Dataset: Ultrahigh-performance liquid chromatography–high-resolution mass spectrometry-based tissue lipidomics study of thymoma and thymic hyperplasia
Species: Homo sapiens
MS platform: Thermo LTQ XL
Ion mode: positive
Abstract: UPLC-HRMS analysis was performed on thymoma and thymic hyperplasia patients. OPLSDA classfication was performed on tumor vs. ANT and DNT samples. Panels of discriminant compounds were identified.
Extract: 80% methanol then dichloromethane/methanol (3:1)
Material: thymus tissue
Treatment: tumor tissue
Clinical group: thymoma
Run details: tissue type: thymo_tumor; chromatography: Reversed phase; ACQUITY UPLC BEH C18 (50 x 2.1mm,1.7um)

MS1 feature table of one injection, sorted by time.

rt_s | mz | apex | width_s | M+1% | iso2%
1007 | 384.335 | 3.5e4 | 6 | - | -
1007 | 200.118 | 3.4e4 | 4 | - | -
1007 | 901.750 | 2.9e4 | 9 | 54 | -
1007 | 225.204 | 2.9e4 | 11 | - | -
1007 | 218.950 | 2.8e4 | 10 | - | -
1007 | 429.354 | 2.6e4 | 12 | - | -
1007 | 901.875 | 2.6e4 | 10 | - | -
1007 | 966.042 | 2.2e4 | 10 | - | -
1007 | 874.531 | 2.0e4 | 4 | 125 | -
1007 | 874.456 | 1.8e4 | 9 | 140 | -
1007 | 875.071 | 1.8e4 | 9 | - | -
1007 | 225.454 | 1.7e4 | 11 | - | -
1007 | 212.196 | 1.4e4 | 12 | - | -
1007 | 793.026 | 1.2e4 | 5 | - | -
1007 | 221.916 | 1.2e4 | 10 | - | -
1007 | 882.352 | 1.2e4 | 9 | - | -
1008 | 796.740 | 1.0e5 | 13 | 50 | 13
1008 | 283.742 | 6.8e4 | 13 | - | -
1008 | 218.700 | 5.3e4 | 10 | 20 | -
1008 | 874.578 | 3.1e4 | 7 | 142 | -
1008 | 428.337 | 2.9e4 | 7 | - | -
1008 | 875.906 | 2.6e4 | 7 | - | -
1008 | 874.545 | 2.4e4 | 6 | 80 | -
1008 | 875.994 | 2.4e4 | 5 | - | -
1008 | 931.840 | 2.3e4 | 12 | - | -
1008 | 800.474 | 2.0e4 | 11 | - | -
1008 | 874.520 | 2.0e4 | 8 | - | -
1008 | 875.643 | 2.0e4 | 7 | - | -
1008 | 875.607 | 1.9e4 | 9 | - | -
1008 | 874.501 | 1.9e4 | 7 | 106 | -
1008 | 875.586 | 1.7e4 | 4 | 175 | -
1008 | 918.811 | 1.6e4 | 15 | 63 | -
1008 | 839.744 | 1.6e4 | 9 | - | -
1008 | 958.881 | 1.6e4 | 8 | 82 | -
1008 | 218.825 | 1.5e4 | 6 | - | -
1008 | 618.268 | 1.5e4 | 12 | - | -
1008 | 944.827 | 1.3e4 | 16 | - | -
1008 | 103.123 | 1.1e4 | 13 | - | -
1009 | 921.729 | 7.1e4 | 15 | - | -
1009 | 848.746 | 5.2e4 | 8 | - | -
1009 | 849.804 | 3.6e4 | 9 | 46 | -
1009 | 870.704 | 1.8e4 | 15 | - | -
1009 | 848.694 | 1.7e4 | 11 | - | -
1009 | 874.407 | 1.4e4 | 8 | - | -
1009 | 198.341 | 1.1e4 | 12 | - | -
1009 | 315.445 | 1.1e4 | 12 | - | -
1010 | 874.875 | 8.4e4 | 10 | 43 | 27
1010 | 874.714 | 8.3e4 | 9 | 48 | 25
1010 | 874.857 | 7.8e4 | 8 | 50 | 18
1010 | 874.697 | 6.1e4 | 9 | 51 | -
1010 | 874.677 | 5.0e4 | 4 | 76 | -
1010 | 875.736 | 4.5e4 | 11 | 61 | -
1010 | 900.890 | 4.4e4 | 13 | 52 | 34
1010 | 200.121 | 4.1e4 | 13 | - | -
1010 | 900.726 | 4.0e4 | 8 | 57 | 31
1010 | 900.742 | 3.7e4 | 10 | - | -
1010 | 848.838 | 2.0e4 | 6 | 55 | -
1010 | 856.776 | 1.8e4 | 8 | - | -
1010 | 1045.854 | 1.6e4 | 12 | 69 | -
1010 | 575.471 | 1.4e4 | 7 | 50 | -
1010 | 875.167 | 1.4e4 | 8 | 149 | -
1010 | 874.443 | 1.4e4 | 9 | 63 | -
1010 | 241.513 | 1.3e4 | 9 | - | -
1010 | 221.060 | 1.2e4 | 8 | - | -
1011 | 198.262 | 5.9e4 | 7 | - | -
1011 | 875.855 | 4.1e4 | 11 | - | -
1011 | 900.874 | 3.8e4 | 8 | - | -
1011 | 875.956 | 2.2e4 | 8 | - | -
1011 | 601.478 | 1.7e4 | 9 | - | -
1011 | 900.632 | 1.5e4 | 8 | - | -
1012 | 900.757 | 7.9e4 | 12 | - | -
1012 | 922.732 | 4.1e4 | 14 | 45 | -
1012 | 875.025 | 2.4e4 | 9 | - | -
1012 | 338.331 | 1.8e4 | 12 | - | -
1012 | 945.830 | 1.1e4 | 12 | - | -
1013 | 900.845 | 8.7e4 | 4 | - | -
1013 | 103.205 | 3.1e4 | 12 | - | -
1013 | 901.729 | 1.7e4 | 4 | - | -
1013 | 875.942 | 1.6e4 | 5 | - | -
1013 | 848.712 | 1.5e4 | 11 | - | -
1013 | 905.755 | 7.9e4 | 16 | 70 | -
1013 | 429.369 | 1.3e4 | 25 | - | -
1013 | 857.777 | 1.1e4 | 4 | 61 | -
1014 | 943.848 | 1.1e4 | 12 | - | -
1015 | 875.841 | 3.4e4 | 4 | - | -
1015 | 429.416 | 1.6e4 | 5 | - | -
1015 | 384.372 | 1.1e4 | 20 | - | -
1016 | 916.832 | 6.6e4 | 8 | 62 | 19
1016 | 102.981 | 4.3e4 | 10 | - | -
1016 | 384.362 | 2.2e4 | 12 | - | -
1016 | 901.765 | 2.0e4 | 3 | - | -
1016 | 429.392 | 1.3e4 | 10 | - | -
1016 | 227.164 | 1.1e4 | 19 | - | -
1017 | 810.756 | 9.1e4 | 11 | 60 | 17
1017 | 914.816 | 7.2e4 | 10 | 60 | -
1017 | 978.847 | 2.6e4 | 12 | 56 | -
1017 | 942.845 | 1.9e4 | 12 | - | -
1017 | 103.093 | 1.7e4 | 8 | - | -
1019 | 908.804 | 1.3e4 | 7 | 54 | -
1020 | 100.202 | 9.6e4 | 4 | - | -
